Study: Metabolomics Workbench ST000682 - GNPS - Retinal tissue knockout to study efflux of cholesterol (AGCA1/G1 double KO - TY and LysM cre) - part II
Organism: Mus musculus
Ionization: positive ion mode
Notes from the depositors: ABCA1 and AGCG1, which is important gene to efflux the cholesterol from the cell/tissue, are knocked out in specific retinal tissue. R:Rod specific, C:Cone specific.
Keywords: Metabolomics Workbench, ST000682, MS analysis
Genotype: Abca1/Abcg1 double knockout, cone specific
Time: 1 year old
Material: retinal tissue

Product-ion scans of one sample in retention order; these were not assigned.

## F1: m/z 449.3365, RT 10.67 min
59.0628[10000]
301.1395[9341]
383.3311[6333]
449.3387[4333]
149.0234[1171]
383.2343[450]
383.1393[375]
383.2877[243]

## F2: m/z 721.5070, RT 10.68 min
301.1412[10000]
579.5360[1292]
579.2938[1192]
449.3380[278]

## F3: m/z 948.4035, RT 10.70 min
869.7675[10000]
721.4910[7354]
301.1411[3140]
948.4115[1085]
579.5342[978]
579.2864[531]
869.6046[505]
644.9570[275]
579.3129[263]
869.5356[248]
704.7338[247]
451.2238[230]
721.6503[229]
869.6615[227]

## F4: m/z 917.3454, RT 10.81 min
909.8258[10000]
917.3469[4756]
612.8864[2343]
613.8933[1223]
579.5380[272]

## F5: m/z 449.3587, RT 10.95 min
59.0628[10000]
371.1674[1484]
371.2457[692]
371.3561[496]
371.2032[486]
371.3176[393]

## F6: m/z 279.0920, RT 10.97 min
149.0230[10000]
205.0852[1759]
121.0287[1250]
149.8220[524]
57.0726[262]

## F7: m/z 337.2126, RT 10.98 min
59.0626[10000]
149.0231[8472]
303.1496[1157]
337.2121[738]

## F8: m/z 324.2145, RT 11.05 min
307.2109[10000]
289.2005[9171]
279.1667[4262]
115.0750[3405]
307.1792[3236]
149.0219[3014]
59.0513[2981]
173.1169[2565]
282.1818[2543]
241.1193[2319]
271.1918[2118]
231.1563[1261]
223.1093[1208]
87.0459[1123]

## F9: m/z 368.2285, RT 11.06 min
366.2643[10000]
88.1130[5054]
89.1170[2042]
351.2429[615]
279.0903[407]
90.1179[369]
368.2270[299]
219.0601[243]
101.0605[215]
279.1838[205]

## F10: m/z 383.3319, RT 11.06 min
366.2647[10000]
383.3294[8384]
301.1422[5581]
368.2699[1815]
351.2432[1015]
279.0916[839]
368.2261[509]
368.4266[424]
369.3523[297]
103.1297[274]
368.3593[255]
366.2154[254]
349.2278[248]
321.2920[238]

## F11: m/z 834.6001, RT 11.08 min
579.5337[10000]
834.5957[5591]
369.3491[3364]
694.5392[1683]
184.0730[1235]
656.6324[612]
407.2555[207]

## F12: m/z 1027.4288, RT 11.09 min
834.5920[10000]
579.5303[5947]
1027.4235[1562]
369.3507[1400]
184.0720[1218]
694.5354[1120]
634.9311[1002]
656.6309[381]
834.8327[292]
834.8742[282]

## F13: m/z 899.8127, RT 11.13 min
899.8065[10000]
894.8505[4641]
607.5676[2358]
579.5360[1071]
629.5524[115]

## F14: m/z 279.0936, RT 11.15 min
149.0229[10000]
205.0853[1606]
121.0285[1162]
149.8221[370]
57.0724[209]

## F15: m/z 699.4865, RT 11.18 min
699.4869[10000]
663.4532[4841]
301.1402[3147]
680.6207[2598]
601.5154[2324]
579.5364[2158]
607.3884[1766]
680.4855[1321]
551.3295[1072]
579.2903[1056]
495.2656[1017]
680.3528[225]
439.2006[184]
680.3889[162]

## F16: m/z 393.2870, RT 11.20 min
149.0226[10000]
150.0262[8804]
151.0276[5684]
393.2923[4568]
167.0333[1334]
168.0362[1193]
169.0378[1069]
281.1654[673]
280.1610[635]
181.0294[395]
57.0721[378]
140.9920[368]
71.0858[343]
181.0508[223]

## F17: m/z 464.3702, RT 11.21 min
393.2938[10000]
149.0229[9717]
150.0264[9131]
151.0280[6245]
74.0976[5996]
464.3745[4211]
393.2120[3311]
167.0331[1729]
281.1639[1221]
168.0369[1137]
280.1643[1055]
169.0352[814]
279.1564[377]
88.1142[348]

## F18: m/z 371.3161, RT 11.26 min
317.1163[10000]
317.1955[2817]
371.3146[2434]
59.0631[1768]
317.1779[1724]
147.0646[1166]
292.9857[1041]
129.0546[889]
268.9765[627]
259.1858[560]
241.1808[558]
274.9787[461]
299.1521[441]
266.9846[417]

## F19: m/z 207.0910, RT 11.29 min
149.0229[10000]
130.1595[2534]
205.0102[1572]
181.9802[656]
158.9607[433]
121.0281[411]
183.9716[398]
163.9636[376]
151.0332[328]
205.1747[268]

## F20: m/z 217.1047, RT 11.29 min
149.0224[10000]
176.0214[1445]
130.1578[1417]
217.1081[1259]
98.9756[1063]
205.0213[846]
205.0077[729]
205.1709[714]
206.9889[681]
181.9797[663]
206.0024[644]
160.9664[506]
207.1185[502]
151.0255[429]

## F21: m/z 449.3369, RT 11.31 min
59.0626[10000]
366.2683[3398]
449.3423[2216]
301.1416[1782]
380.2820[1768]
149.0254[552]
279.0937[551]
279.1552[263]
219.0508[233]

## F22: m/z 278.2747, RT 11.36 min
176.0223[10000]
149.0225[4814]
158.0117[3367]
194.0327[2578]
218.0699[1667]
98.9761[819]
236.0801[540]
218.0316[480]
177.0259[393]
243.1225[374]
205.0862[371]
261.2442[350]
261.1336[345]
199.0395[315]

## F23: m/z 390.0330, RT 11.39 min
352.3575[10000]
352.2441[4585]
149.0215[354]
352.1981[296]
355.2814[255]
335.2151[248]

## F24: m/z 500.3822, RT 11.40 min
500.3784[10000]
352.3560[5552]
483.3502[3975]
352.2453[2343]
390.2486[1663]
175.1315[1469]
233.1741[720]
59.0511[540]
352.2021[477]
390.1982[438]
483.2859[386]
294.9054[365]
390.2181[347]
117.0912[345]

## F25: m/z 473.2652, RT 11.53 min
429.3734[10000]
429.2389[4590]
473.2661[4417]
165.0908[1338]
59.0628[1268]
429.3170[600]
354.2692[563]
337.2254[460]
413.2665[437]
371.1624[392]
205.1266[332]
163.1110[255]
177.0878[241]
219.1415[224]

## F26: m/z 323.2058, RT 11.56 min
262.9805[10000]
263.9887[1351]
198.0740[1072]
128.9532[1023]
240.1732[859]
240.2063[859]
280.9118[813]
127.0826[781]
197.1320[778]
222.1199[723]
240.1459[644]
62.9839[632]
280.9767[581]
240.9370[538]

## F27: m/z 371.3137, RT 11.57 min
59.0623[10000]
323.2352[8932]
371.3163[8894]
262.9797[7953]
323.1846[6054]
129.0544[5245]
147.0639[4703]
323.1437[3745]
322.9329[2939]
241.1800[2738]
268.9824[2261]
323.2117[2190]
323.3127[2190]
323.1073[2133]

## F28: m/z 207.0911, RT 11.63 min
183.9744[10000]
160.9594[3896]
151.0277[3115]
165.9652[2102]
121.9743[1866]
124.9377[1138]
150.0249[1011]
165.1020[962]
142.9482[781]
62.9823[548]
80.9473[432]
149.0178[375]
165.0763[370]
65.9256[359]

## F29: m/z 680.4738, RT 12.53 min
663.4570[10000]
607.3934[2791]
551.3303[2126]
495.2670[1781]
439.2011[294]
